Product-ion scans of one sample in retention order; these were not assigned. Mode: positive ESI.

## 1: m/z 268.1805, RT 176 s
74.0968 999
195.0912 473
268.1801 141
175.1225 126
196.0945 50
75.1001 28

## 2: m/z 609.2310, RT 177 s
412.1485 999
394.1375 308
382.1398 280
397.1258 277
114.0915 217
413.1531 157
379.1152 146
609.2313 142
383.1463 109
228.1586 57
175.0364 57
395.1458 55
363.1177 50
381.1272 40
435.3354 33
411.1395 32
209.1655 30
167.0705 24

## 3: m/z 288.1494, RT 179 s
195.0913 999
288.1489 655
94.0653 99
196.0947 89

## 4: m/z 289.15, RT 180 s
195.0913 999
289.1521 213
196.0949 207
94.0653 111
92.0496 26

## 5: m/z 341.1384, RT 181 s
137.0594 999
291.1006 763
271.0956 467
270.0882 356
187.0750 314
263.1063 311
239.0701 284
175.0745 243
114.0913 238
189.0904 194
211.0748 186
283.0953 178
279.1013 174
276.0783 173
217.0852 166
292.1060 134
231.0805 132
308.1029 127
296.1035 122
323.1268 117
151.0754 107
256.0717 98
177.0546 84
240.0766 80
251.1060 77
293.0789 77
259.0757 76
133.0283 74
247.0754 73
157.0643 68
248.0824 67
174.0673 64
138.0631 61
151.0388 57
280.1069 36
165.0544 35

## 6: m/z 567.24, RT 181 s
317.0840 999
273.1456 995
114.0914 485
209.1639 151
228.1598 134
322.2482 88
274.1494 79
567.2405 78
226.1918 61
318.0884 35
341.2425 30
96.0812 25
229.0683 20

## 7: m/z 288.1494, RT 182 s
195.0912 999
288.1489 694
196.0947 103
94.0653 92
241.1946 44

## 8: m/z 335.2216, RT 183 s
151.0750 999
123.0803 385
65.0102 213
147.1166 197
253.1943 143
107.0854 139
81.0701 129
133.1010 128
317.2101 126
109.1013 121
299.1992 117
161.0957 113
121.1012 112
135.0798 112
114.0916 108
281.1890 106
149.0955 71
105.0697 69
95.0858 66
145.1007 63
197.1320 62
119.0855 61
175.1110 58
199.1114 55
159.1158 52
271.2052 51
183.1164 47
93.0701 47
185.1322 47
131.0852 46
173.1316 45
157.1009 44
171.1171 43
165.0907 41
161.1320 41
137.0956 40

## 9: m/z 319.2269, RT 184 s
319.2265 999
135.1169 976
121.1012 642
283.2055 637
109.1016 605
107.0854 578
95.0857 546
147.0806 504
161.1316 496
301.2149 495
119.0859 445
133.1011 289
255.2097 283
165.0910 281
157.1006 260
81.0704 255
93.0704 254
149.0960 248
105.0699 247
145.1008 239
121.0649 231
175.1474 230
147.1162 226
215.1057 220
171.1162 210
131.0858 202
300.2348 201
185.1315 195
135.0805 190
241.1945 188
241.1590 184
69.0704 183
159.1163 173
123.1168 166
187.1472 161
265.1953 156

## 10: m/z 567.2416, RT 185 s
273.1454 999
317.0836 539
114.0914 191
274.1477 99
567.2375 53
228.1586 31
209.1648 30
318.0866 30
317.1190 26

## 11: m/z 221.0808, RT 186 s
221.0804 999
206.0570 210
203.0701 35
207.0605 18
174.9844 15
162.0670 10
177.0909 7
177.0542 7
165.0548 7
193.0857 7
95.0854 6

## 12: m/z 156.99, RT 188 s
125.0024 999
106.9920 623
115.9641 556
97.0078 296
74.9380 170
133.9744 135
78.9974 99
126.9553 62
92.9484 54
110.0713 46
53.9396 44
133.9499 36
113.9638 35
144.9659 28
72.9377 26
114.9656 24
142.0778 23

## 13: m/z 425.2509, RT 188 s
425.2484 999
114.0913 152
113.0762 59
59.0659 55

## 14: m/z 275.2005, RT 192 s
275.1999 999
133.1010 856
119.0855 760
81.0703 660
63.9832 659
105.0700 629
93.0701 541
147.1167 502
91.0545 464
95.0857 455
107.0857 410
67.0547 394
121.1013 338
79.0546 303
131.0857 285
145.1007 274
149.0961 264
107.0492 246
109.1012 220
161.1319 218
135.1167 217
55.0548 213
123.0802 211
226.8934 205
173.1321 204
83.0857 202
159.1165 199
69.0702 196
163.1110 196
109.0647 185
135.0800 175
257.1903 174
197.1313 102
57.0341 100
117.0700 99
208.8824 97

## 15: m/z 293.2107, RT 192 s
81.0703 999
67.0547 513
119.0853 488
95.0858 416
133.1012 412
93.0704 410
107.0857 361
105.0705 358
121.1013 340
95.0494 333
147.1166 312
275.1998 306
109.0649 294
79.0547 249
123.0804 237
131.0855 228
149.0961 219
69.0703 215
91.0544 213
109.1012 206
55.0548 205
145.1007 196
159.1174 189
83.0859 120
135.1170 110
97.0650 101
137.0960 101
97.1015 99
135.0802 96
173.1320 96
121.0651 83
117.0695 79
111.0806 77
161.1328 68
151.1118 65
173.0963 65

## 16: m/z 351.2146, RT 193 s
351.2130 999
333.2023 69
189.9945 65
92.9291 50
58.0720 48

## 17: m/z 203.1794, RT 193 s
203.1792 999
119.0855 696
95.0857 674
147.1165 650
133.1010 607
109.1012 603
84.9601 387
105.0700 363
107.0857 341
161.1322 332
81.0703 198
121.1012 162
69.0705 131
175.1480 77
162.9729 77
180.9837 68
93.0701 65
55.0548 59
102.9705 52
145.1010 47
135.1164 44
179.9536 43
91.0544 41
83.0857 38
123.1164 38
143.0854 35
161.0952 33
186.0484 32
133.0493 30

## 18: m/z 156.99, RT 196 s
125.0024 999
106.9920 696
115.9640 676
97.0078 289
74.9379 193
133.9744 160
78.9974 97
92.9484 75
126.9553 66
53.9396 52
110.0714 42
72.9375 40
133.9503 40
142.0775 35
113.9637 34
114.9652 32
144.9658 31

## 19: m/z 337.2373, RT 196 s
151.1116 999
137.0958 734
121.1011 674
93.0700 313
145.1008 303
109.1013 262
133.1017 192
163.1111 119
119.0857 118
107.0858 118
135.1168 107
157.1010 103
337.2354 103
131.0856 102
173.1321 101
95.0861 97
231.1746 88
147.1166 87
69.0704 84
105.0698 83
319.2231 80
123.1169 80
149.0959 79
185.1327 79
301.2140 78
283.2051 73
152.1151 71
201.1651 61
213.1653 59
239.9831 56
82.8687 52
138.0968 52

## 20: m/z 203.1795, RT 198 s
203.1791 999
147.1165 843
133.1010 521
105.0700 517
119.0855 480
95.0858 456
109.1013 416
161.1321 314
81.0703 239
121.1011 229
107.0857 229
84.9601 216
123.1171 104
93.0701 102
69.0703 100
175.1479 99
64.9737 74
67.0547 68
148.1202 64
83.0858 53
55.0547 52
91.0545 50
180.9836 31
160.1248 30
57.0703 27
135.1166 27
145.1008 25
162.9732 23
161.0952 22
134.1040 21
131.0850 20
157.1018 18

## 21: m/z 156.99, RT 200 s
125.0024 999
106.9920 629
115.9640 621
97.0078 290
74.9380 186
133.9743 133
78.9973 102
126.9554 68
92.9484 64
53.9397 59
110.0713 40
113.9637 37
133.9498 33
144.9658 31
114.9653 29
72.9375 28
142.0772 25

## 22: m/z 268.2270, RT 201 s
268.2266 999
166.1223 148
250.2163 59
70.0656 35
81.0703 24
95.0857 22
93.0702 20
74.0967 20
112.0757 19
245.0461 18
107.0854 15
194.1535 12
123.1165 12
83.0858 12
208.2058 12
69.0702 12
97.0650 11
195.0913 7
251.2192 6
167.1256 6
206.1901 6
185.0962 5

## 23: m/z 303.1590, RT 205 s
303.1584 999
151.0386 851
109.1012 354
151.1117 280
159.0802 274
191.0700 273
177.0905 269
179.1065 217
137.0959 192
97.0650 122
151.0752 103
217.0850 97
285.1479 88
95.0858 80
201.0913 79
133.1010 77
243.1376 77
137.0598 76
213.1634 70
267.1381 68
175.0751 67
226.8931 66
239.1426 61
152.0419 59
107.0853 57
123.1166 50
177.0541 50
121.1013 48
69.0703 48
187.0751 48
135.1165 47
119.0852 46
257.1536 45
123.0440 43
208.8825 42
81.0701 42

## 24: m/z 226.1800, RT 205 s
180.1743 999
83.0858 728
81.0702 618
95.0858 558
163.1478 494
97.1014 487
121.1012 389
107.0856 372
226.1799 351
69.0704 316
55.0548 231
67.0548 224
93.0702 220
57.0705 208
124.1118 174
97.0651 173
111.0807 160
100.0758 151
181.1588 147
114.0913 140
109.1013 122
131.0855 120
135.1166 120
173.1322 117
71.0861 117
198.1846 116
138.1272 116
79.0546 111
125.0959 106
110.0967 106
181.1777 102
96.0808 86
86.0601 74
85.0651 71
71.0494 68
123.1168 67

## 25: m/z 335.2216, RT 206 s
151.0750 999
281.1893 266
253.1950 242
217.1220 232
299.2000 176
107.0855 175
271.2051 173
123.0806 160
95.0860 140
119.0856 136
121.1009 134
131.0854 131
93.0702 128
147.1164 123
171.1166 85
145.1008 82
133.1009 81
137.0962 74
197.1333 72
81.0704 71
109.1012 69
157.1006 67
185.1321 66
161.0958 62
173.1315 61
105.0702 58
289.2150 57
183.1169 57
91.0546 56
201.1268 55
199.1480 54
152.0782 53
147.0801 52
175.1109 52
151.1123 51
317.2097 50

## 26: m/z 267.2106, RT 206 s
131.0854 999
267.2102 865
197.1323 401
183.1167 346
211.1479 300
123.1168 258
171.1166 254
225.1637 218
145.1009 204
169.1010 196
157.1011 187
119.0856 130
121.1010 128
69.0704 126
159.1165 126
81.0703 125
185.1323 125
109.1011 125
95.0858 124
173.1324 116
143.0853 103
155.0855 99
93.0705 89
107.0859 86
105.0699 80
133.1007 78
55.0548 71
212.1530 65
199.1482 65
147.1165 58
83.0859 57
198.1368 53
224.1553 52
252.1874 51
161.1322 51
239.1792 49

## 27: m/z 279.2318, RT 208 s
81.0703 999
95.0858 905
67.0548 667
149.0231 649
109.1013 582
121.1012 309
69.0704 308
135.1170 296
93.0702 264
107.0857 247
79.0546 214
123.1166 155
83.0859 151
97.1013 127
261.2210 126
149.1322 123
279.2315 117
161.1317 114
119.0856 111
137.1321 108
147.1166 103
55.0547 103
133.1010 103
57.0704 99
97.0650 99
85.0651 96
145.1008 94
91.0544 93
57.0340 91
131.0852 87
173.1328 86
71.0495 84
105.0700 55
159.1164 52
83.0495 44
82.0735 43

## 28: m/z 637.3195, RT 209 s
317.0837 999
637.3179 604
318.0870 67

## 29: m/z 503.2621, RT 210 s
503.2600 999
114.0912 139
283.9975 37
412.8835 37
66.0736 36
206.7953 36
165.1172 35
259.2120 35
256.1664 34
69.0006 32
54.9068 32

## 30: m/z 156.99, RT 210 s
125.0024 999
115.9641 731
106.9920 620
97.0078 283
74.9380 225
133.9744 169
78.9974 111
92.9483 70
126.9553 62
53.9397 47
110.0713 41
72.9375 40
133.9499 34
113.9635 33
114.9654 30
144.9655 29

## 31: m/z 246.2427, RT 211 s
246.2423 999
228.2320 112
88.0759 100
106.0865 95
70.0655 39
102.0914 18
71.0858 16
145.1007 15
57.0704 14
223.9189 12
202.2157 12
85.1013 11
130.0211 7

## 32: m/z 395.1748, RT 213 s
98.0966 999
311.1165 520
182.1533 164
312.1200 56
99.1002 51

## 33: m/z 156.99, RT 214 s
125.0024 999
115.9641 745
106.9921 624
97.0078 279
74.9380 235
133.9745 165
78.9974 106
92.9484 81
126.9554 57
110.0713 41
53.9398 39
72.9376 35
113.9635 32
133.9498 31
144.9658 25
114.9671 23

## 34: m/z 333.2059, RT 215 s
188.1556 999
173.0960 882
191.1063 548
145.1010 538
173.1322 458
187.1478 362
159.1169 316
241.1953 310
165.0542 277
203.1059 254
119.0856 201
171.1172 201
107.0857 197
69.0705 190
95.0856 189
133.1011 185
269.1898 180
231.1018 168
185.1324 166
131.0853 160
185.0963 157
97.1015 150
147.1169 150
219.1013 148
157.1009 145
121.1012 139
105.0701 139
135.1167 134
177.0909 133
213.1269 132
175.1117 130
159.0804 116
189.1605 115
199.1479 106
213.0906 106
161.1318 102

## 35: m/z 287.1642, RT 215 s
287.1638 999
188.1557 195
173.1323 116
185.0960 91
161.0961 68
241.1944 49
187.1475 49
95.0856 44
173.0963 43
175.0755 42
135.0437 41
145.1009 39
97.0651 39
159.1166 38
201.0907 37
189.0909 36
107.0858 32
269.1895 26
131.0856 25
119.0857 25
171.1163 25
109.1012 24
199.1113 24
121.1011 24
213.1278 23
189.1597 23
105.0701 23
147.1165 22
227.1426 22
203.1063 21
83.0494 21
133.1009 21
135.1165 21
185.1322 20
149.1324 19
229.1223 19

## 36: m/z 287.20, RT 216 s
188.1557 999
185.0958 576
173.1323 541
187.1479 338
161.0959 329
175.0752 288
135.0441 269
97.0649 266
173.0959 248
241.1948 238
159.1170 225
95.0856 219
189.0909 206
119.0854 192
145.1007 192
269.1894 188
201.0907 172
203.1067 168
109.1012 153
107.0860 152
147.1164 150
171.1169 144
189.1598 124
69.0705 122
121.1014 118
83.0496 118
227.1418 112
187.1120 109
185.1326 107
213.1267 106
199.1117 104
269.1523 102
135.1166 101
149.1322 99
227.1060 98
133.1012 97

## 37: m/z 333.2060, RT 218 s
151.0753 999
245.1898 284
121.1013 145
297.1846 137
173.0957 135
171.1167 132
123.0804 131
145.1010 126
175.1118 123
107.0857 104
69.0703 102
159.1169 100
157.1008 98
119.0854 97
269.1901 96
215.1432 90
273.1845 87
173.1325 85
241.1946 85
217.1221 82
109.1014 80
161.0959 79
188.1556 78
199.1110 74
133.1011 73
149.0961 73
227.1798 70
95.0858 70
203.1062 70
137.0958 68
187.1114 65
105.0698 64
135.0802 59
147.0798 59
191.1064 59
147.1165 58

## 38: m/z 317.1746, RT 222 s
215.1064 999
189.0906 534
317.1745 495
281.1531 476
243.1376 369
269.1530 310
287.1638 226
187.1115 210
253.1583 200
203.1063 186
241.1220 174
299.1638 171
201.0909 161
213.1270 138
257.1532 136
253.1218 131
175.0750 131
216.1097 120
199.1112 94
175.1113 92
239.1062 90
97.0651 86
239.1426 85
266.1289 85
215.1423 85
201.1275 82
225.1265 78
263.1427 71
231.1373 70
227.1432 68
282.1569 60
229.1220 59
173.0959 53
149.0597 51
238.1349 51
81.0702 50

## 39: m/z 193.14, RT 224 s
119.0492 999
120.0524 171
193.1415 124
100.0759 79
72.0449 40

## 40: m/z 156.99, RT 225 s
125.0026 999
115.9642 807
106.9922 641
97.0079 271
74.9381 248
133.9746 185
78.9975 107
92.9485 87
126.9554 59
110.0716 51
53.9398 40
72.9377 37
113.9639 36
114.9655 29
133.9508 27
144.9656 26

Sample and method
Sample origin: Euphorbiaceae
Mass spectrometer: Q-Exactive Plus
Preparation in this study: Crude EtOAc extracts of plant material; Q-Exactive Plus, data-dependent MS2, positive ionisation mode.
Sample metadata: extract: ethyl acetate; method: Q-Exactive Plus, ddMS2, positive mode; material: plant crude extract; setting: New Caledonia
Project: New Caledonian Euphorbiaceae part1
Accession: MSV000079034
